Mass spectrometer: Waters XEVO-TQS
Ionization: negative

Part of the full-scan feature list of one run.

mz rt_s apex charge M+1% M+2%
137.128 138 2.2e6 - - -
168.627 138 2.0e6 - - -
132.902 138 1.9e6 - - -
168.755 138 1.9e6 - - -
160.944 141 1.0e7 - - -
164.722 141 5.8e6 - - -
255.630 141 5.5e6 - - -
164.529 141 4.9e6 - - -
164.401 141 3.1e6 - - -
198.845 143 3.3e6 - - -
401.971 143 2.4e6 - - -
401.651 143 1.8e6 - - -
401.907 143 1.6e6 - - -
432.314 143 1.6e6 - - -
277.012 143 1.5e6 - - -
199.037 146 3.5e6 - - -
429.881 146 2.5e6 - - -
402.227 146 2.4e6 - - -
401.715 146 2.4e6 - - -
402.291 146 2.2e6 - - -
431.994 146 1.9e6 - - -
432.378 146 1.8e6 - - -
198.397 146 1.8e6 - - -
403.892 146 1.8e6 - - -
253.454 146 1.7e6 - - -
432.122 146 1.3e6 - - -
404.212 146 1.3e6 - - -
432.442 146 8.4e5 - - -
198.525 149 2.8e6 - - -
199.101 149 2.8e6 - - -
198.589 149 2.6e6 - - -
198.653 149 2.3e6 - - -
430.201 149 2.3e6 - - -
430.265 149 2.0e6 - - -
429.945 149 1.7e6 - - -
403.956 149 1.7e6 - - -
404.084 149 1.4e6 - - -
258.575 151 4.2e6 - - -
198.781 151 2.8e6 - - -
132.838 151 2.5e6 - - -
430.073 151 1.4e6 - - -
432.186 151 1.4e6 - - -
198.973 154 2.9e6 - - -
198.717 154 2.4e6 - - -
253.069 154 1.8e6 - - -
404.468 154 1.7e6 - - -
160.752 159 1.0e7 - - -
163.057 159 9.7e6 - - -
162.545 159 9.5e6 - - -
161.072 159 9.3e6 - - -
162.609 159 9.2e6 - - -
160.496 159 8.6e6 - - -
160.432 159 8.3e6 - - -
162.993 159 7.9e6 - - -
160.944 159 7.9e6 - - -
134.503 159 6.8e6 - - -
134.695 159 6.4e6 - - -
157.871 159 6.2e6 - - -
162.417 159 6.0e6 - - -
160.368 159 5.9e6 - - -
134.439 159 5.6e6 - - -
164.658 159 4.9e6 - - -
161.200 159 3.9e6 - - -
136.744 159 3.8e6 - - -
132.966 159 3.2e6 - - -
164.401 159 2.7e6 - - -
136.488 159 2.3e6 - - -
132.646 159 2.1e6 - - -
132.582 159 1.9e6 - - -
198.141 162 1.0e7 - - -
160.688 162 9.3e6 - - -
200.061 162 8.7e6 - - -
199.293 162 8.3e6 - - -
135.015 162 7.5e6 - - -
197.180 162 7.3e6 - - -
135.079 162 7.0e6 - - -
162.481 162 6.7e6 - - -
178.486 162 6.5e6 - - -
161.136 162 6.3e6 - - -
135.143 162 6.3e6 - - -
163.121 162 6.1e6 - - -
162.353 162 5.5e6 - - -
254.734 162 5.0e6 - - -
200.125 162 4.7e6 - - -
155.374 162 4.3e6 - - -
160.304 162 3.9e6 - - -
135.207 162 3.9e6 - - -
137.000 162 3.6e6 - - -
172.980 162 3.5e6 - - -
153.582 162 3.3e6 - - -
160.240 162 3.3e6 - - -
201.662 162 3.3e6 - - -
200.189 162 3.3e6 - - -
153.838 162 3.0e6 - - -
153.902 162 3.0e6 - - -
125.732 162 2.9e6 - - -
153.966 162 2.9e6 - - -
163.249 162 2.9e6 - - -
253.133 162 2.7e6 - - -
132.774 162 2.4e6 - - -
154.094 162 2.2e6 - - -
193.723 162 2.2e6 - - -
174.453 162 1.6e6 - - -
193.467 162 1.5e6 - - -
160.560 165 7.9e6 - - -
196.156 165 7.2e6 - - -
449.981 165 5.9e6 - - -
196.220 165 4.2e6 - - -
123.875 165 4.0e6 - - -
126.052 165 3.2e6 - - -
170.548 165 3.2e6 - - -
174.581 165 3.2e6 - - -
125.924 165 3.2e6 - - -
174.773 165 3.0e6 - - -
153.518 165 2.9e6 - - -
153.774 165 2.9e6 - - -
174.645 165 2.8e6 - - -
117.153 165 2.8e6 - - -
174.901 165 2.8e6 - - -
132.710 165 2.5e6 - - -
171.124 165 2.5e6 - - -
198.269 165 2.5e6 - - -
154.030 165 2.2e6 - - -
199.485 167 1.0e7 - - -
199.357 167 8.8e6 - - -
201.918 167 5.2e6 - - -
201.470 167 4.7e6 - - -
195.196 167 4.6e6 - - -
172.596 167 4.6e6 - - -
168.755 167 4.5e6 - - -
172.660 167 3.8e6 - - -
168.499 167 3.6e6 - - -
173.108 167 3.4e6 - - -
173.044 167 3.4e6 - - -
201.982 167 3.3e6 - - -
201.598 167 3.2e6 - - -
202.046 167 3.1e6 - - -
153.646 167 3.0e6 - - -
173.172 167 2.2e6 - - -
172.340 167 2.2e6 - - -
219.907 167 2.1e6 - - -
199.997 170 1.0e7 - - -
150.957 170 7.5e6 - - -
150.060 170 6.6e6 - - -
198.205 170 6.3e6 - - -
149.996 170 5.6e6 - - -
259.663 170 5.5e6 - - -
149.932 170 5.3e6 - - -
199.229 170 4.9e6 - - -
150.253 170 4.9e6 - - -
149.804 170 4.5e6 - - -
201.854 170 4.4e6 - - -
201.790 170 4.3e6 - - -
201.342 170 4.2e6 - - -
201.406 170 4.0e6 - - -
201.726 170 3.9e6 - - -
149.612 170 3.9e6 - - -
259.727 170 3.7e6 - - -
170.419 170 3.3e6 - - -
201.534 170 3.3e6 - - -
450.942 170 3.2e6 - - -
196.284 170 3.1e6 - - -
257.167 170 2.7e6 - - -
178.422 170 2.3e6 - - -
174.517 170 2.3e6 - - -
172.276 170 2.3e6 - - -
179.959 170 2.2e6 - - -
180.023 170 2.2e6 - - -
193.659 170 2.1e6 - - -
256.462 170 2.0e6 - - -
202.174 170 1.9e6 - - -
255.950 172 1.0e7 - - -
255.246 172 9.8e6 - - -
255.886 172 9.6e6 - - -
257.871 172 9.6e6 - - -
257.807 172 9.3e6 - - -
257.487 172 9.0e6 - - -
257.551 172 9.0e6 - - -
257.743 172 8.7e6 - - -
257.935 172 8.3e6 - - -
257.999 172 8.3e6 - - -
257.423 172 8.2e6 - - -
257.615 172 6.7e6 - - -
257.295 172 6.6e6 - - -
151.021 172 6.5e6 - - -
257.359 172 6.3e6 - - -
258.127 172 6.2e6 - - -
258.063 172 6.0e6 - - -
256.142 172 6.0e6 - - -
150.765 172 5.6e6 - - -
151.149 172 5.6e6 - - -
151.213 172 5.4e6 - - -
150.125 172 5.2e6 - - -
149.868 172 4.8e6 - - -
261.840 172 4.8e6 - - -
150.189 172 4.4e6 - - -
149.676 172 4.0e6 - - -
202.110 172 3.9e6 - - -
261.712 172 3.8e6 - - -
256.334 172 3.5e6 - - -
219.523 172 3.3e6 - - -
150.445 172 3.0e6 - - -
259.855 172 2.8e6 - - -
219.779 172 2.6e6 - - -
259.279 172 2.5e6 - - -
256.270 172 2.4e6 - - -
179.575 172 2.3e6 - - -
262.032 172 2.1e6 - - -
114.400 172 1.9e6 - - -
263.697 172 1.9e6 - - -
158.639 172 1.8e6 - - -
255.182 175 9.6e6 - - -
256.014 175 9.1e6 - - -
255.758 175 8.9e6 - - -
256.078 175 7.0e6 - - -
150.829 175 6.6e6 - - -
261.776 175 6.5e6 - - -
150.573 175 5.6e6 - - -
256.206 175 5.4e6 - - -
283.414 175 5.4e6 - - -
140.777 175 5.3e6 - - -
150.637 175 5.2e6 - - -
282.710 175 4.9e6 - - -
257.231 175 4.8e6 - - -
179.447 175 4.6e6 - - -
170.804 175 4.4e6 - - -
259.343 175 4.3e6 - - -
283.542 175 4.2e6 - - -
219.972 175 4.2e6 - - -
220.036 175 3.9e6 - - -
261.968 175 3.7e6 - - -
219.715 175 3.6e6 - - -
258.191 175 3.5e6 - - -
168.691 175 3.3e6 - - -
261.648 175 3.3e6 - - -
259.791 175 3.2e6 - - -
179.511 175 3.2e6 - - -
259.919 175 3.2e6 - - -
261.904 175 3.1e6 - - -
450.686 175 3.0e6 - - -
170.484 175 2.9e6 - - -
150.509 175 2.9e6 - - -
219.651 175 2.9e6 - - -
219.587 175 2.8e6 - - -
259.407 175 2.7e6 - - -
114.464 175 2.6e6 - - -
179.895 175 2.4e6 - - -
220.100 175 2.3e6 - - -
125.604 175 2.2e6 - - -
116.448 175 2.0e6 - - -
117.281 175 1.8e6 - - -
202.238 175 1.6e6 - - -
284.438 175 1.4e6 - - -
178.614 178 9.2e6 - - -
150.701 178 5.7e6 - - -
172.788 178 5.0e6 - - -
117.089 178 4.4e6 - - -
170.612 178 4.1e6 - - -
170.932 178 4.0e6 - - -
259.983 178 3.7e6 - - -
116.833 178 3.5e6 - - -
170.676 178 3.5e6 - - -
125.796 178 2.8e6 - - -
132.966 178 2.4e6 - - -
253.390 178 1.9e6 - - -
123.427 178 1.6e6 - - -
170.740 180 5.2e6 - - -
170.868 180 5.2e6 - - -
172.532 180 4.1e6 - - -
140.585 180 4.0e6 - - -
170.355 180 3.3e6 - - -
168.627 180 3.0e6 - - -
168.947 180 2.8e6 - - -
141.353 180 2.5e6 - - -
146.923 180 2.4e6 - - -
146.603 180 2.1e6 - - -
283.990 180 1.6e6 - - -
283.030 183 8.4e6 - - -
178.550 183 7.7e6 - - -
283.222 183 7.0e6 - - -
282.966 183 5.3e6 - - -
123.939 183 4.5e6 - - -
171.060 183 3.9e6 - - -
283.606 183 3.0e6 - - -
116.640 183 2.8e6 - - -
174.965 183 2.5e6 - - -
174.709 183 2.4e6 - - -
123.491 183 2.4e6 - - -
170.291 183 1.8e6 - - -
180.279 183 1.6e6 - - -
147.244 183 1.6e6 - - -
62.091 186 6.0e6 - - -
282.774 186 5.3e6 - - -
151.277 186 5.1e6 - - -
151.341 186 3.5e6 - - -
123.747 186 3.4e6 - - -
168.563 186 3.2e6 - - -
172.404 186 3.1e6 - - -
125.988 186 2.9e6 - - -
498.695 186 2.6e6 - - -
126.116 186 2.5e6 - - -
125.668 186 2.5e6 - - -
123.555 186 2.4e6 - - -
180.087 186 2.4e6 - - -
169.139 186 2.3e6 - - -
479.043 186 2.1e6 - - -
478.787 186 1.8e6 - - -
217.923 186 1.8e6 - - -
479.491 186 1.5e6 - - -
284.310 186 1.3e6 - - -
135.975 186 1.2e6 - - -
150.893 188 6.7e6 - - -
201.150 188 6.0e6 - - -
123.811 188 4.1e6 - - -
146.859 188 4.0e6 - - -
146.667 188 4.0e6 - - -
175.029 188 3.9e6 - - -
172.916 188 3.9e6 - - -
172.724 188 3.7e6 - - -
141.289 188 3.7e6 - - -
168.819 188 3.0e6 - - -
146.795 188 2.7e6 - - -
123.619 188 2.7e6 - - -
126.180 188 2.4e6 - - -
125.540 188 2.3e6 - - -
146.987 188 2.3e6 - - -
171.956 188 2.2e6 - - -
252.941 188 2.1e6 - - -
175.157 188 1.9e6 - - -
479.555 188 1.6e6 - - -
170.996 191 4.2e6 - - -
172.852 191 3.5e6 - - -
164.017 191 2.0e6 - - -
499.143 191 1.5e6 - - -
298.778 191 1.3e6 - - -
298.842 191 1.2e6 - - -
399.027 191 1.2e6 - - -
168.883 194 3.6e6 - - -
168.435 194 2.7e6 - - -
169.011 194 2.7e6 - - -
498.823 194 2.3e6 - - -
172.020 194 2.1e6 - - -
173.172 194 2.0e6 - - -
179.767 194 2.0e6 - - -
498.951 194 1.8e6 - - -
164.209 194 1.6e6 - - -
200.701 196 6.3e6 - - -
140.713 196 4.7e6 - - -
201.278 196 4.4e6 - - -
88.982 196 3.0e6 - - -
88.918 196 3.0e6 - - -
89.046 196 2.7e6 - - -
88.662 196 2.7e6 - - -
172.148 196 2.5e6 - - -
203.134 196 2.5e6 - - -
172.212 196 2.4e6 - - -
88.598 196 2.2e6 - - -
88.854 196 2.1e6 - - -
89.110 196 2.0e6 - - -
479.171 196 2.0e6 - - -
232.839 196 1.8e6 - - -
123.363 196 1.6e6 - - -
171.892 196 1.6e6 - - -
171.572 196 1.2e6 - - -
201.086 199 8.5e6 - - -
201.022 199 7.7e6 - - -
179.382 199 7.3e6 - - -
200.765 199 5.4e6 - - -
146.731 199 2.9e6 - - -
88.790 199 2.9e6 - - -
203.198 199 2.6e6 - - -
124.195 199 2.6e6 - - -
187.065 199 2.5e6 - - -
202.750 199 2.0e6 - - -
125.476 199 1.9e6 - - -
203.390 199 1.4e6 - - -
134.439 199 1.1e6 - - -
217.347 201 6.0e6 - - -
61.899 201 5.4e6 - - -
200.637 201 4.7e6 - - -
115.104 201 4.2e6 - - -
124.003 201 3.8e6 - - -
203.006 201 3.6e6 - - -
124.067 201 3.1e6 - - -
202.942 201 3.0e6 - - -
61.451 201 2.9e6 - - -
147.115 201 2.4e6 - - -
283.670 201 2.3e6 - - -
202.878 201 2.1e6 - - -
398.771 201 1.9e6 - - -
217.283 204 9.9e6 - - -
200.829 204 7.0e6 - - -
61.707 204 6.1e6 - - -
201.214 204 5.9e6 - - -
62.219 204 4.8e6 - - -
61.579 204 4.1e6 - - -
62.283 204 3.7e6 - - -
217.411 204 3.7e6 - - -
216.386 204 3.4e6 - - -
125.860 204 3.3e6 - - -
